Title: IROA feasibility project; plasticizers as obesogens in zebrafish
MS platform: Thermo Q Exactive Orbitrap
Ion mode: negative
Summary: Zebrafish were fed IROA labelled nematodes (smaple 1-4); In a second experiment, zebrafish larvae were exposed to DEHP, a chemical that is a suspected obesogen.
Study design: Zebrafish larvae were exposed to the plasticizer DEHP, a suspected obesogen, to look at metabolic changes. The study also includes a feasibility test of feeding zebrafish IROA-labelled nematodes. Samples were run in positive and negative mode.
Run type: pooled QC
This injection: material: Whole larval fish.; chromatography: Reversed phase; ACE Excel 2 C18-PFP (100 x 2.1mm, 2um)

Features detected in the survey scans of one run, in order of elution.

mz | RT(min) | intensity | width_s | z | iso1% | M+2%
307.112 | 8.80 | 1.5e4 | 2 | - | - | -
279.135 | 8.81 | 4.0e4 | 2 | 1 | 13 | -
112.989 | 8.81 | 2.9e4 | 10 | - | - | -
343.089 | 8.81 | 1.2e4 | 2 | - | - | -
481.265 | 8.82 | 1.3e4 | 2 | - | - | -
112.999 | 8.85 | 4.0e4 | 7 | - | - | -
201.114 | 8.88 | 1.8e4 | 3 | - | - | -
261.135 | 8.90 | 5.4e4 | 2 | 1 | 16 | -
440.888 | 8.90 | 1.4e4 | 95 | - | - | -
92.025 | 8.90 | 2.7e4 | 3 | - | - | -
361.223 | 8.94 | 3.1e4 | 3 | 1 | 24 | -
176.952 | 8.94 | 1.4e4 | 84 | - | - | -
112.989 | 8.97 | 2.3e4 | 8 | - | - | -
83.036 | 8.97 | 1.2e4 | 8 | - | - | -
84.008 | 9.00 | 1.5e4 | 14 | - | - | -
231.124 | 9.01 | 1.7e4 | 2 | - | - | -
241.038 | 9.02 | 1.6e4 | 2 | - | - | -
429.210 | 9.02 | 1.1e4 | 5 | - | - | -
223.028 | 9.02 | 1.0e4 | 2 | - | - | -
151.040 | 9.04 | 1.6e4 | 9 | - | - | -
90.998 | 9.06 | 1.4e4 | 2 | - | - | -
130.966 | 9.06 | 1.1e4 | 49 | - | - | -
232.914 | 9.08 | 2.1e4 | 139 | - | - | -
112.999 | 9.13 | 3.8e4 | 20 | - | - | -
149.024 | 9.13 | 2.2e4 | 16 | - | - | -
242.114 | 9.16 | 1.2e4 | 2 | - | - | -
251.130 | 9.19 | 1.4e4 | 2 | - | - | -
78.958 | 9.22 | 1.3e4 | 5 | - | - | -
83.036 | 9.22 | 1.3e4 | 9 | - | - | -
253.145 | 9.22 | 1.6e4 | 2 | - | - | -
243.124 | 9.23 | 3.1e4 | 2 | 1 | 16 | -
277.066 | 9.23 | 1.9e4 | 3 | - | - | -
271.051 | 9.24 | 2.8e4 | 2 | - | - | -
92.025 | 9.24 | 2.3e4 | 23 | - | - | -
90.999 | 9.24 | 1.6e4 | 20 | - | - | -
163.116 | 9.27 | 3.1e4 | 2 | - | - | -
78.958 | 9.28 | 1.1e4 | 3 | - | - | -
84.009 | 9.29 | 1.3e4 | 13 | - | - | -
145.087 | 9.29 | 3.6e4 | 8 | - | - | -
83.036 | 9.34 | 1.3e4 | 13 | - | - | -
78.958 | 9.35 | 1.2e4 | 3 | - | - | -
96.960 | 9.37 | 3.0e4 | 3 | - | - | -
199.097 | 9.37 | 2.5e4 | 3 | - | - | -
92.928 | 9.39 | 1.2e4 | 49 | - | - | -
112.989 | 9.40 | 2.4e4 | 8 | - | - | -
310.930 | 9.41 | 5.4e4 | 140 | - | - | -
378.919 | 9.41 | 3.7e4 | 139 | - | - | -
96.960 | 9.43 | 2.9e4 | 5 | - | - | -
243.124 | 9.44 | 1.6e4 | 2 | - | - | -
228.994 | 9.45 | 4.6e4 | 3 | - | - | -
112.999 | 9.45 | 4.0e4 | 6 | - | - | -
78.958 | 9.47 | 1.3e4 | 15 | - | - | -
169.087 | 9.47 | 1.1e4 | 6 | - | - | -
214.144 | 9.48 | 1.6e4 | 2 | - | - | -
83.036 | 9.48 | 1.3e4 | 5 | - | - | -
227.092 | 9.50 | 4.8e4 | 3 | 1 | 15 | -
343.213 | 9.50 | 3.9e4 | 5 | - | - | -
508.876 | 9.51 | 1.1e4 | 56 | - | - | -
92.025 | 9.54 | 2.9e4 | 17 | - | - | -
189.016 | 9.55 | 1.9e4 | 3 | - | - | -
121.030 | 9.56 | 4.2e4 | 8 | 1 | 5 | -
243.124 | 9.60 | 1.8e4 | 2 | - | - | -
112.989 | 9.65 | 2.4e4 | 2 | - | - | -
343.213 | 9.65 | 1.9e4 | 2 | 1 | 26 | -
226.966 | 9.66 | 1.1e4 | 124 | - | - | -
83.036 | 9.67 | 1.2e4 | 9 | - | - | -
92.007 | 9.69 | 5.8e4 | 30 | - | - | -
92.025 | 9.70 | 2.7e4 | 9 | - | - | -
235.117 | 9.70 | 1.5e4 | 2 | - | - | -
199.097 | 9.70 | 1.1e4 | 3 | - | - | -
189.113 | 9.70 | 2.1e4 | 13 | - | - | -
159.103 | 9.71 | 4.2e4 | 3 | - | - | -
237.113 | 9.71 | 4.1e4 | 3 | 1 | 12 | -
145.052 | 9.71 | 2.6e4 | 3 | - | - | -
78.958 | 9.71 | 1.2e4 | 7 | - | - | -
83.036 | 9.71 | 1.2e4 | 1 | - | - | -
243.946 | 9.71 | 1.1e4 | 99 | - | - | -
90.999 | 9.72 | 1.9e4 | 22 | - | - | -
96.960 | 9.72 | 3.3e4 | 70 | - | - | -
112.999 | 9.74 | 4.2e4 | 24 | - | - | -
153.075 | 9.74 | 3.8e4 | 2 | - | - | -
193.090 | 9.74 | 1.3e4 | 4 | - | - | -
171.103 | 9.75 | 3.1e4 | 14 | 1 | 15 | -
309.100 | 9.77 | 1.2e4 | 3 | - | - | -
78.958 | 9.78 | 1.2e4 | 3 | - | - | -
78.958 | 9.82 | 1.1e4 | 4 | - | - | -
83.036 | 9.83 | 1.2e4 | 9 | - | - | -
127.077 | 9.83 | 1.1e4 | 8 | - | - | -
146.966 | 9.85 | 2.6e4 | 62 | - | - | -
170.944 | 9.85 | 1.8e4 | 85 | - | - | -
112.989 | 9.86 | 2.6e4 | 4 | - | - | -
223.095 | 9.87 | 2.5e4 | 2 | - | - | -
446.907 | 9.89 | 2.0e4 | 138 | - | - | -
343.213 | 9.89 | 2.0e4 | 3 | - | - | -
187.134 | 9.89 | 1.8e4 | 2 | - | - | -
88.988 | 9.90 | 6.7e4 | 7 | - | - | -
90.981 | 9.93 | 1.1e4 | 126 | - | - | -
247.064 | 9.94 | 1.2e4 | 4 | - | - | -
277.024 | 9.95 | 6.6e4 | 4 | - | - | -
199.008 | 9.95 | 5.7e4 | 4 | 1 | 11 | 34
97.059 | 9.95 | 3.9e4 | 3 | - | - | -
271.008 | 9.95 | 3.0e4 | 3 | 1 | 16 | -
128.959 | 9.95 | 1.3e4 | 141 | - | - | -
253.108 | 9.95 | 1.2e4 | 3 | - | - | -
90.998 | 9.96 | 2.0e4 | 16 | - | - | -
92.007 | 9.96 | 6.1e4 | 6 | - | - | -
304.082 | 9.96 | 5.9e4 | 3 | - | - | -
208.031 | 9.97 | 2.0e4 | 4 | - | - | -
150.002 | 9.97 | 1.2e4 | 7 | - | - | -
225.020 | 9.97 | 1.3e4 | 4 | - | - | -
241.108 | 9.98 | 2.9e4 | 2 | 1 | 10 | -
78.958 | 9.98 | 1.1e4 | 5 | - | - | -
91.026 | 9.98 | 1.0e4 | 79 | - | - | -
137.024 | 9.98 | 6.4e4 | 10 | - | - | -
88.988 | 10.00 | 6.1e4 | 3 | - | - | -
78.958 | 10.01 | 1.1e4 | 16 | - | - | -
83.036 | 10.03 | 1.3e4 | 15 | - | - | -
173.118 | 10.04 | 2.4e4 | 3 | - | - | -
171.103 | 10.05 | 3.3e4 | 3 | 1 | 7 | -
228.160 | 10.05 | 2.1e4 | 2 | 1 | 21 | -
211.098 | 10.05 | 1.4e4 | 3 | - | - | -
186.041 | 10.06 | 3.2e4 | 3 | - | - | -
82.971 | 10.06 | 1.3e4 | 61 | - | - | -
260.113 | 10.06 | 3.9e4 | 2 | 1 | 12 | -
347.244 | 10.07 | 4.1e4 | 2 | 1 | 20 | -
300.901 | 10.07 | 1.2e4 | 138 | - | - | -
88.988 | 10.08 | 6.0e4 | 7 | - | - | -
84.990 | 10.13 | 1.4e4 | 20 | - | - | -
328.101 | 10.14 | 1.1e4 | 3 | - | - | -
143.035 | 10.15 | 4.0e4 | 2 | - | - | -
92.025 | 10.15 | 2.8e4 | 32 | - | - | -
186.041 | 10.15 | 2.8e4 | 3 | - | - | -
260.113 | 10.15 | 2.5e4 | 2 | - | - | -
121.944 | 10.15 | 1.2e4 | 12 | - | - | -
251.096 | 10.16 | 1.9e4 | 2 | - | - | -
90.999 | 10.16 | 1.8e4 | 13 | - | - | -
88.988 | 10.19 | 5.1e4 | 5 | - | - | -
112.989 | 10.19 | 2.6e4 | 5 | - | - | -
533.130 | 10.21 | 1.7e4 | 2 | 1 | 29 | -
187.097 | 10.24 | 1.1e4 | 6 | - | - | -
347.244 | 10.25 | 3.5e4 | 2 | 1 | 27 | -
239.093 | 10.25 | 1.4e4 | 5 | - | - | -
181.087 | 10.27 | 1.2e4 | 4 | - | - | -
88.988 | 10.27 | 3.6e4 | 17 | - | - | -
155.071 | 10.28 | 1.5e4 | 5 | - | - | -
213.113 | 10.28 | 1.3e4 | 2 | - | - | -
264.012 | 10.29 | 4.0e4 | 7 | - | - | -
180.030 | 10.29 | 1.3e4 | 10 | - | - | -
281.003 | 10.30 | 2.2e4 | 8 | - | - | -
332.000 | 10.31 | 1.1e4 | 7 | - | - | -
92.025 | 10.31 | 2.6e4 | 5 | - | - | -
85.004 | 10.32 | 6.9e4 | 15 | - | - | -
240.928 | 10.32 | 1.0e4 | 2 | - | - | -
294.843 | 10.33 | 1.8e4 | 2 | - | - | -
78.958 | 10.35 | 1.3e4 | 6 | - | - | -
225.113 | 10.36 | 1.2e4 | 2 | - | - | -
90.999 | 10.38 | 1.7e4 | 9 | - | - | -
92.025 | 10.39 | 2.5e4 | 2 | - | - | -
449.277 | 10.39 | 3.4e4 | 2 | 1 | 24 | -
439.246 | 10.39 | 1.1e4 | 2 | - | - | -
94.980 | 10.40 | 1.2e4 | 97 | - | - | -
92.025 | 10.40 | 2.7e4 | 4 | - | - | -
138.019 | 10.42 | 9.8e4 | 9 | - | - | -
211.098 | 10.42 | 2.6e4 | 3 | 1 | 9 | -
368.888 | 10.43 | 1.2e4 | 54 | - | - | -
119.010 | 10.43 | 1.0e4 | 5 | - | - | -
237.111 | 10.45 | 1.4e4 | 2 | - | - | -
78.958 | 10.46 | 1.1e4 | 5 | - | - | -
84.990 | 10.46 | 1.4e4 | 14 | - | - | -
439.246 | 10.48 | 2.9e4 | 2 | 1 | 23 | 34
92.025 | 10.48 | 2.8e4 | 1 | - | - | -
112.989 | 10.49 | 2.8e4 | 3 | - | - | -
171.103 | 10.50 | 2.1e4 | 3 | - | - | -
84.990 | 10.53 | 1.2e4 | 12 | - | - | -
329.233 | 10.54 | 1.6e4 | 3 | - | - | -
514.895 | 10.54 | 1.6e4 | 54 | - | - | -
146.923 | 10.54 | 1.1e4 | 69 | - | - | -
90.999 | 10.55 | 1.8e4 | 8 | - | - | -
78.958 | 10.55 | 1.1e4 | 6 | - | - | -
173.118 | 10.56 | 2.5e4 | 2 | - | - | -
83.036 | 10.56 | 1.4e4 | 30 | - | - | -
236.018 | 10.57 | 1.5e4 | 5 | - | - | -
153.007 | 10.57 | 1.4e4 | 6 | - | - | -
92.025 | 10.57 | 2.9e4 | 3 | - | - | -
238.931 | 10.57 | 2.1e4 | 112 | - | - | -
93.008 | 10.58 | 2.6e4 | 31 | - | - | -
310.164 | 10.58 | 1.1e4 | 2 | 1 | 17 | -
85.004 | 10.59 | 6.8e4 | 12 | - | - | -
112.989 | 10.59 | 3.2e4 | 5 | - | - | -
439.247 | 10.60 | 3.3e4 | 2 | 1 | 18 | 33
92.025 | 10.60 | 2.9e4 | 2 | - | - | -
210.040 | 10.61 | 4.0e4 | 4 | 1 | 12 | -
169.087 | 10.64 | 3.0e4 | 3 | 1 | 8 | -
92.007 | 10.65 | 5.7e4 | 38 | - | - | -
267.087 | 10.65 | 1.1e4 | 3 | - | - | -
298.138 | 10.66 | 1.6e4 | 3 | - | - | -
452.921 | 10.67 | 1.8e4 | 54 | - | - | -
384.936 | 10.68 | 2.2e4 | 84 | 1 | 8 | -
306.919 | 10.69 | 2.1e4 | 56 | - | - | -
92.007 | 10.70 | 5.5e4 | 9 | - | - | -
141.092 | 10.70 | 1.2e4 | 3 | - | - | -
112.999 | 10.70 | 4.0e4 | 7 | - | - | -
119.947 | 10.70 | 3.1e4 | 53 | - | - | -
84.990 | 10.70 | 1.3e4 | 4 | - | - | -
94.980 | 10.70 | 1.2e4 | 19 | - | - | -
92.025 | 10.71 | 3.1e4 | 15 | - | - | -
582.882 | 10.71 | 1.1e4 | 42 | - | - | -
316.947 | 10.72 | 4.5e4 | 119 | - | - | -
112.989 | 10.73 | 2.5e4 | 2 | - | - | -
361.133 | 10.73 | 1.5e4 | 2 | 1 | 29 | -
91.030 | 10.73 | 1.0e4 | 13 | - | - | -
78.958 | 10.74 | 1.2e4 | 14 | - | - | -
248.960 | 10.74 | 8.8e4 | 140 | 1 | 6 | -
227.129 | 10.74 | 2.2e4 | 2 | - | - | -
90.999 | 10.74 | 1.7e4 | 15 | - | - | -
102.949 | 10.74 | 1.4e4 | 140 | - | - | -
258.916 | 10.75 | 1.5e4 | 139 | - | - | -
520.909 | 10.76 | 1.1e4 | 38 | - | - | -
225.150 | 10.77 | 2.8e4 | 3 | 1 | 19 | -
104.953 | 10.79 | 4.4e4 | 140 | - | - | -
146.966 | 10.83 | 3.5e4 | 33 | - | - | -
489.105 | 10.85 | 1.7e4 | 2 | - | - | -
129.976 | 10.85 | 6.9e4 | 53 | - | - | -
135.971 | 10.85 | 3.6e4 | 51 | - | - | -
112.989 | 10.85 | 3.3e4 | 2 | - | - | -
197.963 | 10.85 | 3.1e4 | 32 | - | - | -
84.990 | 10.85 | 1.2e4 | 6 | - | - | -
92.007 | 10.86 | 6.6e4 | 8 | - | - | -
93.008 | 10.86 | 3.0e4 | 9 | - | - | -
169.087 | 10.86 | 2.9e4 | 2 | - | - | -
120.057 | 10.86 | 1.7e4 | 6 | - | - | -
83.036 | 10.86 | 1.5e4 | 15 | - | - | -
231.931 | 10.86 | 1.4e4 | 141 | - | - | -
91.026 | 10.86 | 1.2e4 | 68 | - | - | -
130.041 | 10.86 | 1.2e4 | 2 | - | - | -
144.992 | 10.86 | 1.1e4 | 19 | - | - | -
100.961 | 10.86 | 1.1e4 | 20 | - | - | -
146.939 | 10.86 | 9.2e4 | 406 | - | - | -
162.839 | 10.86 | 3.8e4 | 1 | - | - | -
170.871 | 10.86 | 1.5e4 | 3 | - | - | -
160.842 | 10.86 | 4.0e4 | 2 | - | - | -
89.024 | 10.86 | 2.1e4 | 81 | - | - | -
119.025 | 10.86 | 1.2e4 | 2 | - | - | -
164.084 | 10.86 | 1.1e4 | 1 | - | - | -
613.227 | 10.87 | 2.3e4 | 3 | - | - | -
159.074 | 10.87 | 1.9e4 | 3 | - | - | -
502.090 | 10.87 | 1.7e4 | 2 | - | - | -
541.227 | 10.87 | 2.3e4 | 2 | - | - | -
496.073 | 10.87 | 2.0e4 | 4 | - | - | -
619.243 | 10.88 | 4.0e4 | 3 | - | - | -
798.369 | 10.88 | 2.9e4 | 2 | - | - | -
328.116 | 10.88 | 8.7e4 | 2 | - | - | -
98.995 | 10.88 | 5.8e4 | 2 | - | - | -
162.982 | 10.88 | 5.8e4 | 6 | - | - | -
730.383 | 10.88 | 4.8e4 | 2 | - | - | -
804.383 | 10.88 | 4.6e4 | 1 | - | - | -
350.099 | 10.88 | 2.6e4 | 2 | - | - | -
545.240 | 10.88 | 6.9e4 | 2 | - | - | -
326.127 | 10.88 | 6.0e4 | 3 | - | - | -
989.532 | 10.88 | 4.5e4 | 2 | - | - | -
983.507 | 10.88 | 1.5e4 | 1 | - | - | -
314.101 | 10.88 | 1.5e4 | 3 | - | - | -
266.116 | 10.89 | 9.8e4 | 2 | 1 | 11 | 32
367.117 | 10.89 | 5.0e4 | 4 | - | - | -
215.010 | 10.89 | 4.0e4 | 6 | - | - | -
376.070 | 10.89 | 3.5e4 | 3 | - | - | -
155.862 | 10.89 | 6.4e4 | 2 | - | - | -
156.268 | 10.89 | 6.3e4 | 3 | - | - | -
428.086 | 10.89 | 5.3e4 | 4 | - | - | -
230.503 | 10.89 | 1.2e4 | 3 | - | - | -
130.087 | 10.89 | 2.6e4 | 2 | - | - | -
344.120 | 10.89 | 1.2e4 | 3 | - | - | -
96.960 | 10.90 | 2.9e4 | 11 | - | - | -
434.101 | 10.90 | 4.9e4 | 4 | - | - | -
356.086 | 10.90 | 2.4e4 | 3 | - | - | -
489.104 | 10.90 | 2.3e4 | 2 | - | - | -
88.003 | 10.90 | 2.0e4 | 10 | - | - | -
431.229 | 10.90 | 1.7e4 | 2 | - | - | -
314.183 | 10.91 | 2.9e4 | 2 | - | - | -
316.119 | 10.91 | 1.9e4 | 2 | - | - | -
502.090 | 10.91 | 1.2e4 | 2 | - | - | -
162.839 | 10.91 | 3.2e4 | 2 | - | - | -
120.057 | 10.91 | 2.2e4 | 34 | - | - | -
170.871 | 10.91 | 1.4e4 | 4 | - | - | -
128.010 | 10.91 | 1.1e4 | 3 | - | - | -
160.976 | 10.91 | 1.1e4 | 16 | - | - | -
176.936 | 10.91 | 2.1e4 | 2 | - | - | -
130.041 | 10.91 | 1.7e4 | 4 | - | - | -
187.134 | 10.91 | 1.6e4 | 2 | - | - | -
100.004 | 10.91 | 1.4e4 | 55 | - | - | -
164.927 | 10.92 | 8.0e4 | 58 | - | - | -
85.004 | 10.92 | 7.8e4 | 30 | - | - | -
196.025 | 10.92 | 5.1e4 | 12 | - | - | -
175.959 | 10.92 | 4.8e4 | 46 | - | - | -
112.989 | 10.92 | 3.4e4 | 8 | - | - | -
166.924 | 10.92 | 2.5e4 | 44 | - | - | -
87.008 | 10.92 | 2.2e4 | 9 | - | - | -
141.050 | 10.92 | 2.0e4 | 8 | - | - | -
127.015 | 10.92 | 1.7e4 | 51 | - | - | -
91.026 | 10.92 | 1.2e4 | 39 | - | - | -
91.030 | 10.92 | 1.1e4 | 10 | - | - | -
92.025 | 10.92 | 4.3e4 | 9 | - | - | -
164.957 | 10.92 | 3.4e4 | 77 | - | - | -
89.024 | 10.92 | 2.1e4 | 61 | - | - | -
90.980 | 10.92 | 1.2e4 | 10 | - | - | -
92.928 | 10.92 | 1.2e4 | 2 | - | - | -
78.958 | 10.92 | 1.1e4 | 4 | - | - | -
309.170 | 10.93 | 1.6e4 | 2 | - | - | -
83.036 | 10.93 | 1.4e4 | 11 | - | - | -
297.047 | 10.94 | 1.8e4 | 3 | 1 | 31 | -
92.007 | 10.96 | 6.0e4 | 52 | - | - | -
397.221 | 10.96 | 7.8e4 | 2 | 1 | 20 | -
310.930 | 10.96 | 3.9e4 | 81 | - | - | -
365.210 | 10.96 | 1.9e4 | 2 | 1 | 13 | 32
304.914 | 10.97 | 2.1e4 | 35 | - | - | -
465.207 | 10.97 | 1.2e4 | 3 | - | - | -
82.971 | 10.97 | 1.2e4 | 8 | - | - | -
219.893 | 10.99 | 1.0e4 | 5 | - | - | -
446.907 | 11.00 | 1.9e4 | 79 | - | - | -
229.144 | 11.00 | 6.8e4 | 2 | 1 | 12 | -
582.882 | 11.03 | 1.0e4 | 30 | - | - | -
92.025 | 11.04 | 3.6e4 | 5 | - | - | -
112.999 | 11.07 | 3.7e4 | 15 | - | - | -
92.928 | 11.07 | 1.3e4 | 55 | - | - | -
84.990 | 11.07 | 1.4e4 | 46 | - | - | -
94.980 | 11.08 | 1.3e4 | 11 | - | - | -
397.221 | 11.08 | 7.5e4 | 2 | 1 | 18 | -
114.990 | 11.08 | 2.5e4 | 173 | - | - | -
365.210 | 11.08 | 2.3e4 | 1 | 1 | 10 | 27
465.207 | 11.08 | 1.3e4 | 3 | 1 | 16 | -
439.247 | 11.09 | 2.5e4 | 4 | 1 | 23 | -
403.270 | 11.09 | 1.7e4 | 4 | 1 | 30 | -
449.277 | 11.10 | 7.5e4 | 4 | 1 | 27 | -
94.980 | 11.10 | 1.4e4 | 25 | - | - | -
179.071 | 11.11 | 2.5e4 | 3 | - | - | -
180.079 | 11.12 | 2.0e4 | 3 | - | - | -
215.165 | 11.12 | 1.8e4 | 3 | - | - | -
78.958 | 11.13 | 1.1e4 | 22 | - | - | -
378.919 | 11.15 | 3.0e4 | 86 | - | - | -
514.895 | 11.16 | 1.5e4 | 73 | - | - | -
285.065 | 11.16 | 2.1e4 | 3 | - | - | -
275.037 | 11.16 | 1.3e4 | 3 | - | - | -
240.059 | 11.17 | 6.3e4 | 3 | - | - | -
241.055 | 11.17 | 4.1e4 | 2 | - | - | -
223.028 | 11.17 | 3.9e4 | 3 | - | - | -
96.960 | 11.18 | 2.9e4 | 136 | - | - | -
85.004 | 11.18 | 7.1e4 | 13 | - | - | -
215.020 | 11.18 | 1.8e4 | 6 | - | - | -
176.960 | 11.18 | 1.7e4 | 30 | - | - | -
356.132 | 11.19 | 4.9e4 | 2 | 1 | 17 | -
92.025 | 11.19 | 3.7e4 | 5 | - | - | -
139.999 | 11.19 | 2.3e4 | 2 | - | - | -
232.914 | 11.19 | 1.5e4 | 43 | - | - | -
424.120 | 11.19 | 1.1e4 | 1 | - | - | -
197.021 | 11.19 | 2.7e4 | 6 | - | - | -
93.008 | 11.19 | 2.7e4 | 35 | - | - | -
281.002 | 11.19 | 2.2e4 | 6 | - | - | -
112.989 | 11.20 | 2.7e4 | 5 | - | - | -
297.992 | 11.20 | 1.1e4 | 5 | - | - | -
197.991 | 11.20 | 1.1e4 | 6 | - | - | -
237.074 | 11.21 | 4.9e4 | 3 | 1 | 9 | -
125.097 | 11.21 | 3.4e4 | 3 | 1 | 8 | -
128.959 | 11.21 | 1.4e4 | 145 | - | - | -
90.999 | 11.21 | 1.9e4 | 12 | - | - | -
211.134 | 11.21 | 1.8e4 | 3 | - | - | -
87.008 | 11.22 | 2.0e4 | 83 | - | - | -
92.025 | 11.24 | 3.6e4 | 8 | - | - | -
176.952 | 11.25 | 1.1e4 | 23 | - | - | -
82.971 | 11.27 | 1.3e4 | 51 | - | - | -
227.129 | 11.28 | 6.3e4 | 2 | 1 | 15 | -
109.041 | 11.28 | 1.6e4 | 17 | - | - | -
112.998 | 11.29 | 3.7e4 | 4 | - | - | -
171.066 | 11.30 | 9.8e4 | 3 | 1 | 8 | -
356.132 | 11.30 | 4.7e4 | 3 | 1 | 16 | -
199.097 | 11.30 | 2.4e4 | 3 | - | - | -
90.998 | 11.31 | 1.7e4 | 5 | - | - | -
187.134 | 11.32 | 1.4e4 | 2 | - | - | -
188.951 | 11.33 | 3.4e4 | 4 | 1 | 7 | 69
91.030 | 11.34 | 1.2e4 | 19 | - | - | -
92.025 | 11.35 | 3.6e4 | 1 | - | - | -
83.036 | 11.36 | 1.3e4 | 22 | - | - | -
185.118 | 11.36 | 1.0e4 | 3 | - | - | -
85.004 | 11.36 | 6.7e4 | 2 | - | - | -
152.035 | 11.39 | 1.6e4 | 5 | - | - | -
329.233 | 11.40 | 3.4e4 | 3 | 1 | 23 | -
90.999 | 11.42 | 1.8e4 | 11 | - | - | -
231.931 | 11.42 | 1.4e4 | 144 | - | - | -
221.082 | 11.43 | 1.3e4 | 3 | - | - | -
315.180 | 11.45 | 3.2e4 | 3 | 1 | 20 | -
85.004 | 11.48 | 7.6e4 | 13 | - | - | -
155.108 | 11.48 | 1.2e4 | 3 | - | - | -
92.025 | 11.49 | 3.5e4 | 3 | - | - | -
113.016 | 11.50 | 1.0e4 | 103 | - | - | -
248.981 | 11.50 | 3.5e4 | 6 | - | - | -
94.980 | 11.51 | 1.3e4 | 14 | - | - | -
294.985 | 11.51 | 1.1e4 | 6 | - | - | -
243.160 | 11.52 | 7.0e4 | 2 | 1 | 17 | -
211.134 | 11.54 | 1.4e4 | 3 | - | - | -
221.118 | 11.55 | 1.1e4 | 2 | - | - | -
331.248 | 11.56 | 1.5e4 | 3 | 1 | 13 | -
